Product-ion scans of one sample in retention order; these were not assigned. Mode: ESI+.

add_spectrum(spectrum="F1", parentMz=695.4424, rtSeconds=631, productMz=[123.043,195.098,209.079,287.240,295.152,301.216,327.235,355.226,356.229,358.310,373.236,375.339,376.337,391.205,659.465,660.468,693.476,695.447], abundance=[10,8,6,7,9,9,13,100,16,25,13,30,5,17,68,35,78,45])

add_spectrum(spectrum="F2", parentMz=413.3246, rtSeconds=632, productMz=[123.042,179.103,205.083,209.085,223.095,237.108,413.325], abundance=[7,4,3,3,6,4,100])

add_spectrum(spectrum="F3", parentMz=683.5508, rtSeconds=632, productMz=[683.551], abundance=[100])

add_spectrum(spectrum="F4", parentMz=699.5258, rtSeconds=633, productMz=[95.085,164.080,221.117,344.294,358.311,359.318,375.337,376.343,469.383,662.581,696.466,697.344,697.428,697.544,697.656,699.524], abundance=[2,2,2,1,11,4,11,3,1,1,2,2,2,4,3,100])

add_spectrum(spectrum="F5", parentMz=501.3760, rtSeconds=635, productMz=[123.041,137.057,179.069,181.083,189.092,195.102,197.080,209.079,221.119,223.092,237.105,237.153,239.126,295.154,443.230,499.249,499.365,501.378], abundance=[3,3,2,4,1,2,2,1,2,1,2,1,1,2,1,1,3,100])

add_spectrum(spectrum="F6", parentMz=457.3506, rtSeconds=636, productMz=[121.060,123.042,137.055,149.099,165.050,181.084,183.062,193.085,197.080,209.080,223.099,255.123,267.120,295.150,327.136,455.262,455.301,457.350], abundance=[2,6,3,2,2,3,3,2,2,4,2,2,2,2,2,2,2,100])

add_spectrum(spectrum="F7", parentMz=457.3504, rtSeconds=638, productMz=[121.063,123.043,137.059,181.083,183.063,195.104,197.077,207.101,209.078,237.109,237.146,261.129,279.126,325.163,329.159,455.224,455.336,457.350], abundance=[3,5,5,2,3,2,3,2,8,2,2,2,2,2,2,3,2,100])

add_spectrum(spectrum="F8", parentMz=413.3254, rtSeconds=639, productMz=[123.040,124.043,137.057,139.075,164.081,165.050,167.071,181.084,195.102,209.079,221.117,223.095,237.112,251.127,281.151,411.276,411.312,413.324], abundance=[9,2,2,2,2,2,2,4,3,7,2,7,4,2,2,3,2,100])

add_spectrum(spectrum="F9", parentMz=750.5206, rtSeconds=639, productMz=[181.084,388.322,410.304,411.307,412.310,446.281,714.543,715.545,716.556,750.519], abundance=[3,3,100,21,4,7,67,27,5,28])

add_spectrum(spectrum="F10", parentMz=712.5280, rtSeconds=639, productMz=[123.041,137.058,193.085,195.098,197.075,253.107,388.321,408.290,409.293,410.299,709.485,710.510,712.529], abundance=[5,6,3,4,5,4,3,100,23,7,5,4,63])

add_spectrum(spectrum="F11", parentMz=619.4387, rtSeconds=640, productMz=[123.042,137.057,137.100,163.076,181.083,197.078,237.110,277.181,293.139,307.121,309.170,477.991,540.009,616.536,617.319,617.430,617.481,619.440], abundance=[4,3,1,1,1,2,1,1,2,1,1,2,3,2,2,5,3,100])

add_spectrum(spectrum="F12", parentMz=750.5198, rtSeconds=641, productMz=[123.043,181.085,193.083,253.107,306.246,410.248,410.303,411.308,428.309,444.245,446.281,447.269,714.547,715.549,716.550,747.506,748.526,750.520], abundance=[4,5,4,4,4,5,100,28,4,6,7,4,62,39,10,4,5,25])

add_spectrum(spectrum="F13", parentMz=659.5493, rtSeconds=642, productMz=[123.042,137.061,144.082,181.084,195.100,197.078,209.080,291.158,358.312,359.316,375.339,410.311,590.457,656.601,657.364,657.478,657.535,659.549], abundance=[2,2,1,1,1,2,3,1,6,2,7,1,1,3,1,2,4,100])

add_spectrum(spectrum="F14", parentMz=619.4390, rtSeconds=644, productMz=[123.043,179.067,181.083,195.099,233.116,313.165,329.159,393.970,477.983,540.009,558.021,616.530,617.341,617.396,617.433,617.475,617.529,619.439], abundance=[4,2,3,2,2,3,2,2,2,4,2,1,2,3,2,3,2,100])

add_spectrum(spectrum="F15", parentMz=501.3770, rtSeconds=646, productMz=[121.064,123.041,179.067,179.104,181.081,193.085,195.100,197.076,235.133,237.111,253.107,269.134,283.116,295.156,309.163,499.251,499.366,501.376], abundance=[3,3,3,2,3,1,1,2,1,5,2,1,2,2,1,3,2,100])

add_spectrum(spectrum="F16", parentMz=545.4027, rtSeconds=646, productMz=[123.041,124.048,137.054,181.084,195.101,196.105,197.078,209.078,235.137,237.109,305.144,325.166,487.417,543.269,543.318,543.391,543.468,545.401], abundance=[5,1,1,3,2,2,1,3,2,1,1,2,2,2,2,3,4,100])

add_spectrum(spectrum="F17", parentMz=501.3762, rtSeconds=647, productMz=[123.041,137.058,165.051,177.089,179.067,181.083,195.098,197.081,211.093,221.112,235.130,237.109,251.127,255.118,369.190,499.293,499.358,501.376], abundance=[4,6,2,1,2,5,2,3,2,2,2,2,3,2,2,1,2,100])

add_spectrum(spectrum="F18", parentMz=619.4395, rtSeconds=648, productMz=[123.043,137.059,179.105,181.084,223.092,311.147,323.147,329.159,540.014,559.462,616.496,616.544,617.293,617.343,617.428,617.473,617.524,619.439], abundance=[1,2,2,2,1,2,2,2,2,2,2,2,1,1,5,3,3,100])

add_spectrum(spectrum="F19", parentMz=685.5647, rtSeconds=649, productMz=[123.041,137.057,197.077,253.108,253.138,267.120,277.144,311.147,325.166,349.213,376.358,627.530,683.545,683.634,685.564], abundance=[1,1,1,1,1,1,1,1,1,1,1,1,7,1,100])

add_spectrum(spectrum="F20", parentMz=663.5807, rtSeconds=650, productMz=[89.108,123.041,189.164,195.100,203.181,209.074,269.226,287.239,358.311,359.316,360.328,361.329,375.338,376.342,377.352,378.357,661.455,663.583], abundance=[5,6,5,6,11,5,6,8,85,26,79,16,73,20,100,27,7,38])

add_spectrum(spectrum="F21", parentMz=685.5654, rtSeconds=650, productMz=[123.042,137.056,181.084,195.100,209.078,237.112,323.147,329.161,683.552,685.565], abundance=[1,1,1,1,1,1,1,1,4,100])

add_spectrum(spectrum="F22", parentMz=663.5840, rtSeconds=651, productMz=[123.043,161.133,181.082,195.101,197.079,209.081,251.126,307.151,358.313,359.317,360.326,361.330,375.339,377.352,378.356,410.303,661.453,663.584], abundance=[18,14,15,12,18,13,16,12,87,24,87,27,73,100,25,14,19,31])

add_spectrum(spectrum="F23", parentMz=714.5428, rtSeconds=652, productMz=[123.042,137.059,181.086,195.101,237.111,281.137,295.154,369.195,410.304,411.308,412.312,497.281,712.524,714.543], abundance=[7,3,4,3,3,3,3,4,90,21,3,6,3,100])

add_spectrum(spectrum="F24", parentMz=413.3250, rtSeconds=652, productMz=[123.042,137.057,164.080,193.084,209.079,223.097,235.094,237.112,281.102,283.117,339.171,411.202,411.243,413.324], abundance=[5,3,2,2,6,6,2,3,3,2,2,4,3,100])

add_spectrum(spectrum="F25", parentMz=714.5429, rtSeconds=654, productMz=[181.084,209.078,410.303,411.306,412.316,714.542], abundance=[3,4,100,22,4,91])

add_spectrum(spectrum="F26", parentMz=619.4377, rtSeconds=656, productMz=[123.043,179.066,181.086,195.097,197.076,205.091,207.100,237.111,307.119,313.159,321.133,329.159,540.003,616.531,617.316,617.371,617.433,619.437], abundance=[4,2,2,2,2,2,1,1,2,3,2,2,2,3,2,2,4,100])

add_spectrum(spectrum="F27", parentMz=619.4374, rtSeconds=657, productMz=[123.041,179.067,181.085,193.083,195.099,209.077,295.111,309.158,311.149,337.161,345.167,558.009,616.528,617.354,617.423,617.476,617.559,619.439], abundance=[2,2,2,2,2,2,1,1,1,1,1,2,1,1,3,2,1,100])

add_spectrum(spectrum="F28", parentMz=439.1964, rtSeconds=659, productMz=[123.042,181.085,193.084,195.102,197.077,209.077,219.098,223.094,235.129,237.110,239.092,249.109,251.126,253.145,255.128,267.120,436.251,437.232], abundance=[98,53,81,59,32,37,35,29,30,100,31,31,36,32,32,51,31,45])

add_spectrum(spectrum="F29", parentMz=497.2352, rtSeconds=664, productMz=[123.041,137.058,163.075,165.053,181.085,193.083,195.099,197.076,209.079,223.094,237.108,255.125,267.123,325.159,437.206,495.219,495.263,495.292], abundance=[92,69,35,37,100,57,34,34,36,44,32,39,62,60,32,40,58,49])

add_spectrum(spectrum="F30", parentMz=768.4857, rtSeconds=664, productMz=[88.112,123.042,283.208,370.310,392.293,393.296,394.301,410.304,428.268,429.269,696.530,697.533,698.539,732.508,733.505,765.536,766.535,768.494], abundance=[3,4,5,8,100,23,5,12,6,3,20,11,4,8,4,5,3,3])

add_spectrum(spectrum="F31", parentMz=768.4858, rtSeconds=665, productMz=[283.205,370.312,392.293,393.296,394.300,410.303,411.310,428.274,696.533,697.539,698.542,732.509,733.516,734.509,765.533,768.483], abundance=[3,6,100,24,4,13,3,4,24,13,3,7,5,4,4,3])

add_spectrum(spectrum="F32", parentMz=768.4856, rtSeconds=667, productMz=[283.207,370.311,392.293,393.297,394.299,410.303,428.270,696.532,697.536,732.507,733.513,734.510], abundance=[3,6,100,25,3,11,4,22,10,10,4,3])

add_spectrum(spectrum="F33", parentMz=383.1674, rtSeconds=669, productMz=[121.061,123.041,137.058,137.095,163.073,165.052,169.048,179.065,193.082,195.099,197.077,209.078,253.104,253.141,255.121,323.148,381.183,381.228], abundance=[59,100,51,26,57,27,43,45,41,36,38,71,30,31,87,35,50,28])

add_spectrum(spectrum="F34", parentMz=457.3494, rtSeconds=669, productMz=[121.061,123.043,137.055,167.032,181.084,195.094,197.076,207.141,209.081,237.107,251.122,255.119,267.121,295.150,309.128,329.158,455.268,457.349], abundance=[1,11,3,2,3,2,4,1,4,2,2,3,2,3,2,2,3,100])

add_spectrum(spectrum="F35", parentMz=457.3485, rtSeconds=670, productMz=[122.073,123.041,137.057,179.067,181.081,193.084,197.079,209.079,223.091,237.104,255.122,267.120,269.137,295.152,325.160,455.187,455.338,457.350], abundance=[2,5,3,3,2,2,3,6,2,3,4,2,2,2,3,2,3,100])

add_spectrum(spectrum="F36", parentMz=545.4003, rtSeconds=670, productMz=[123.040,137.058,138.064,179.067,181.083,195.098,197.078,209.080,221.113,237.112,271.112,329.159,543.258,543.342,543.394,543.436,543.467,545.401], abundance=[4,1,1,2,3,2,3,4,2,2,2,2,2,2,4,2,2,100])

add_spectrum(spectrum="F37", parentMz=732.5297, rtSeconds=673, productMz=[123.041,223.093,237.107,241.199,370.310,392.296,393.297,696.527,697.540,729.603,732.531], abundance=[1,1,1,1,1,4,1,2,2,1,100])

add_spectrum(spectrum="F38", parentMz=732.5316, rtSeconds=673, productMz=[123.044,181.084,392.293,696.531,732.532], abundance=[1,1,1,1,100])

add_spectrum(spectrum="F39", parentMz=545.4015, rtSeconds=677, productMz=[121.059,123.044,164.080,181.082,195.102,209.082,237.112,253.144,267.124,291.159,337.170,431.286,477.212,487.367,487.401,542.417,543.409,545.405], abundance=[1,2,1,2,3,2,2,1,1,1,1,1,1,1,1,1,3,100])

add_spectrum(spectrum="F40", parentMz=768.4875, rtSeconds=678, productMz=[88.113,241.196,283.206,370.312,371.316,392.294,393.297,394.303,410.305,411.310,428.270,696.533,697.538,698.539,732.510,733.514,734.509], abundance=[4,8,6,15,3,100,26,4,12,3,8,48,23,5,12,6,5])

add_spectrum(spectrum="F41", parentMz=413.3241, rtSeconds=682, productMz=[123.041,179.104,181.082,195.098,197.078,206.087,209.080,223.093,237.108,255.121,410.437,411.200,411.271,411.308,413.324], abundance=[4,2,5,4,3,2,8,6,3,3,2,3,2,2,100])

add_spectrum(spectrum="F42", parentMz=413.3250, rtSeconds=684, productMz=[121.060,123.044,137.058,163.072,179.069,181.085,183.064,207.102,209.078,221.121,223.093,237.110,251.086,255.124,307.183,411.175,411.303,413.324], abundance=[2,2,3,3,4,4,2,2,5,2,4,3,3,3,2,3,3,100])

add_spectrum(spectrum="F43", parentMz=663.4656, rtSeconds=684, productMz=[123.042,171.119,181.082,209.079,221.082,237.113,255.116,267.120,279.158,329.157,335.179,339.144,349.203,595.497,660.534,661.347,661.414,663.465], abundance=[3,2,3,2,2,3,2,2,2,2,2,2,2,2,2,2,3,100])

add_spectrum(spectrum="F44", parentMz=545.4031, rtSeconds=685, productMz=[123.042,137.057,165.092,179.067,181.083,193.087,197.081,209.079,237.116,237.145,271.115,283.119,293.173,323.145,543.271,543.393,543.476,545.404], abundance=[3,2,2,2,4,1,2,3,2,1,1,1,2,2,1,4,1,100])

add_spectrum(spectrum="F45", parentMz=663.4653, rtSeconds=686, productMz=[123.042,137.057,209.081,211.092,221.116,223.094,235.132,253.101,255.122,297.129,309.136,323.147,395.177,605.459,606.455,661.365,661.451,663.467], abundance=[2,2,3,1,2,1,2,1,2,1,2,3,2,1,2,2,3,100])

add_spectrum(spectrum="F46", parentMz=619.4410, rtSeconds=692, productMz=[123.041,138.065,175.036,181.085,197.079,207.099,209.080,235.135,237.112,295.152,323.144,335.182,505.373,540.006,616.376,617.370,617.436,619.440], abundance=[2,1,1,1,1,1,1,1,2,1,1,1,1,1,1,1,3,100])

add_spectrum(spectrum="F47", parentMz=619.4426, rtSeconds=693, productMz=[123.043,179.105,181.087,195.099,197.082,209.084,251.131,283.118,295.156,307.152,309.116,329.156,351.191,415.976,616.477,617.353,617.436,619.441], abundance=[2,1,2,1,2,1,2,1,1,1,1,1,1,1,1,1,3,100])

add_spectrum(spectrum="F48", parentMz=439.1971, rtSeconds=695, productMz=[111.080,123.042,137.057,177.090,179.069,181.084,193.085,195.101,207.098,209.081,221.119,237.112,249.112,251.126,267.120,309.164,379.173,437.219], abundance=[20,100,23,24,38,32,50,22,23,55,22,58,20,31,36,19,19,37])

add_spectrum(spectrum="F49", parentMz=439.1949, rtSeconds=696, productMz=[121.064,123.042,177.090,179.069,181.083,193.083,195.099,209.079,223.095,235.093,235.129,237.112,249.109,251.088,251.129,265.101,267.124,437.219], abundance=[67,100,34,38,37,67,28,75,28,25,37,43,35,26,56,32,56,61])

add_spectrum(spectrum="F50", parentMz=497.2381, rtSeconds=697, productMz=[121.063,123.042,137.056,165.052,179.068,181.084,193.085,195.099,209.080,223.096,237.111,251.127,253.106,267.120,277.140,295.154,307.151,495.288], abundance=[46,100,73,46,52,88,50,82,38,85,91,49,43,80,49,46,54,37])

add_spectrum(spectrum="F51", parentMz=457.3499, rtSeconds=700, productMz=[123.043,137.058,139.075,179.069,179.100,181.083,183.062,193.084,195.100,209.077,211.091,237.118,253.137,255.124,267.087,267.124,295.156,457.350], abundance=[3,3,2,2,2,3,2,2,3,2,2,2,2,1,1,2,2,100])

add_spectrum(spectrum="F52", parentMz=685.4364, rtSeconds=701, productMz=[685.436], abundance=[100])

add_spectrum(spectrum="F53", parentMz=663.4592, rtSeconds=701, productMz=[123.044,177.091,179.070,211.095,237.112,363.166,383.143,439.202,440.207,495.267,496.271,551.331,552.334,553.337,607.391,608.395,661.446,663.466], abundance=[4,2,2,2,3,2,4,18,3,54,17,37,16,4,20,8,3,100])

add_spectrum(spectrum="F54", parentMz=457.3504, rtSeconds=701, productMz=[123.042,137.059,181.080,193.086,197.079,209.080,223.090,237.113,251.090,251.128,255.120,267.120,269.136,319.223,327.143,455.231,455.336,457.350], abundance=[10,3,4,1,1,2,1,3,1,2,4,4,2,2,2,3,3,100])

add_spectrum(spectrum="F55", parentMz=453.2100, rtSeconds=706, productMz=[121.062,123.043,163.074,165.053,177.087,181.084,193.085,209.081,221.115,235.133,237.110,267.122,281.099,295.155,305.172,323.151,451.190,451.242], abundance=[42,100,36,55,62,42,42,85,73,46,33,52,38,54,40,58,53,72])

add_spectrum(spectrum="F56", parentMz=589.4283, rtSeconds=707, productMz=[123.043,137.061,181.082,191.068,193.087,197.084,209.082,263.126,329.142,389.308,455.229,517.308,531.320,587.282,587.345,587.391,587.484,589.429], abundance=[3,1,2,1,2,4,4,2,1,1,1,1,1,2,3,2,3,100])

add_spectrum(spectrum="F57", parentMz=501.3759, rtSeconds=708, productMz=[123.043,124.050,137.056,165.053,181.082,193.083,195.100,197.078,209.076,237.105,239.088,251.128,255.117,295.148,311.140,499.256,499.362,501.376], abundance=[5,1,2,2,2,2,2,2,2,2,1,2,1,1,1,1,1,100])

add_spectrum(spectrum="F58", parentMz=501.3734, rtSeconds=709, productMz=[121.063,123.043,137.059,165.053,179.069,181.085,195.098,197.078,209.078,211.092,235.132,237.113,255.119,295.151,311.143,311.186,499.366,501.375], abundance=[1,3,2,2,2,4,4,3,2,2,1,3,1,2,2,2,2,100])

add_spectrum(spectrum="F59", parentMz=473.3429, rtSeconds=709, productMz=[123.042,137.056,197.077,209.079,237.113,255.121,339.139,341.158,417.295,471.327,471.379,473.343], abundance=[2,2,2,2,2,1,1,1,1,5,1,100])

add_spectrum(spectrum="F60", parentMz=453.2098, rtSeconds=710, productMz=[123.042,137.059,164.081,193.083,209.077,223.093,237.108,249.106,251.089,265.101,267.122,281.136,295.151,321.133,393.230,451.194,451.266,453.205], abundance=[100,63,42,49,89,55,92,57,63,42,69,48,87,51,45,69,46,58])

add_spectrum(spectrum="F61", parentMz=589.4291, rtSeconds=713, productMz=[123.044,137.059,181.085,195.101,197.079,221.118,225.110,237.113,251.125,283.125,291.121,325.163,329.158,529.277,587.365,587.427,587.486,589.430], abundance=[6,4,5,3,4,2,2,2,2,2,2,2,4,2,2,2,5,100])

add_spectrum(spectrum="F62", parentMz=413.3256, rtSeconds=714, productMz=[123.043,165.059,179.107,181.082,193.085,197.082,209.080,210.085,211.096,222.127,223.094,237.113,255.132,267.117,325.167,411.201,411.308,413.325], abundance=[4,2,3,3,4,2,5,2,2,2,9,4,3,2,2,3,3,100])

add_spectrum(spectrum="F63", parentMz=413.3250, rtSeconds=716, productMz=[95.087,111.006,123.042,151.075,179.069,183.060,205.081,209.081,211.095,221.116,223.097,225.076,279.122,281.137,411.199,411.304,413.325], abundance=[2,2,7,2,2,2,3,4,2,3,4,3,2,3,2,2,100])

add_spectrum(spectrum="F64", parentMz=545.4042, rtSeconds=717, productMz=[123.043,123.078,137.057,138.065,179.071,179.109,181.086,197.076,253.105,293.129,295.148,349.185,446.302,487.407,543.305,543.382,543.443,545.403], abundance=[4,1,2,1,1,1,2,2,1,2,1,1,1,1,2,1,2,100])

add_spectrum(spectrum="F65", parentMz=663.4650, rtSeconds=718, productMz=[123.041,137.056,181.084,195.062,195.099,197.078,209.079,237.111,275.162,277.144,279.116,311.147,333.203,347.188,660.593,661.406,661.465,663.464], abundance=[4,3,2,2,2,2,3,2,2,2,2,3,3,2,2,3,3,100])

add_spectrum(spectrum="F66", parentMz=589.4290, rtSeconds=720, productMz=[123.041,137.058,177.092,181.087,197.076,205.078,209.077,223.100,237.108,251.126,291.124,329.165,587.269,587.315,587.424,587.471,587.509,589.430], abundance=[3,2,2,2,3,2,3,2,2,2,2,2,2,2,4,3,3,100])

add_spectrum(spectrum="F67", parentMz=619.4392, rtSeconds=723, productMz=[123.042,153.055,179.072,181.087,197.077,209.081,223.092,237.144,251.125,263.160,267.125,289.145,313.162,381.186,617.280,617.437,617.522,619.440], abundance=[2,2,2,1,1,2,1,1,1,1,1,1,1,1,1,3,1,100])

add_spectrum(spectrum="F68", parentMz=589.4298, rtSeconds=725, productMz=[123.042,181.081,195.100,197.079,209.081,237.107,253.108,255.122,263.129,267.124,325.127,327.142,586.484,587.320,587.379,587.419,587.509,589.430], abundance=[3,2,2,3,2,3,2,2,1,2,1,2,2,2,3,3,2,100])

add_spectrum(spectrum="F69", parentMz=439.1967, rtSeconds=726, productMz=[121.064,123.042,137.057,164.083,179.103,181.083,193.084,209.080,210.083,223.098,235.097,237.111,251.123,267.124,293.140,351.218,365.161,437.234], abundance=[45,100,27,26,37,45,64,60,31,44,26,62,41,42,38,26,27,64])

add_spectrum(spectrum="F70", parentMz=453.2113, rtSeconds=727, productMz=[121.064,123.042,163.072,165.053,179.071,181.084,193.081,195.098,207.103,209.080,237.116,251.090,267.120,323.150,333.167,451.231,451.269,453.215], abundance=[40,71,40,36,42,64,40,55,35,100,70,65,63,74,35,56,73,51])

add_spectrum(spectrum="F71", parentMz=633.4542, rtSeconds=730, productMz=[121.062,123.042,137.058,179.103,191.066,193.080,195.098,197.080,237.109,293.135,295.150,309.128,309.165,329.157,351.170,631.328,631.449,633.451], abundance=[2,5,3,3,2,2,3,4,4,2,3,2,2,9,3,3,6,100])

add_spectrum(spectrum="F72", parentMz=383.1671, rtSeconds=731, productMz=[121.061,123.042,137.054,165.083,179.067,181.083,183.062,193.081,195.102,197.074,209.079,223.092,253.099,255.118,267.123,295.149,323.148,381.189], abundance=[25,81,60,22,32,58,25,23,22,32,28,56,27,100,23,25,21,55])

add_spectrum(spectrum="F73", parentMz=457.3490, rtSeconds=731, productMz=[123.041,137.055,164.079,165.051,169.047,181.083,183.065,193.079,195.101,197.079,209.075,223.096,251.127,253.103,255.119,323.149,455.230,457.348], abundance=[7,3,2,3,2,3,2,2,3,4,3,2,2,2,2,3,3,100])

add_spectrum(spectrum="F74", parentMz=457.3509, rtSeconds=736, productMz=[121.063,123.042,137.060,139.074,165.054,179.070,181.082,193.086,197.080,209.076,211.095,237.116,255.118,267.124,325.162,403.285,455.330,457.352], abundance=[5,13,3,2,6,4,8,6,6,4,4,4,4,5,4,2,3,100])

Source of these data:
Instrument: maXis
Run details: run type: standard; method: LC-MS/MS positive mode, maXis Q-ToF; material: synthetic N-acyl amide mixture from C20:4 fatty acid
Project: Synthetic mixtures of acyl amides
Accession: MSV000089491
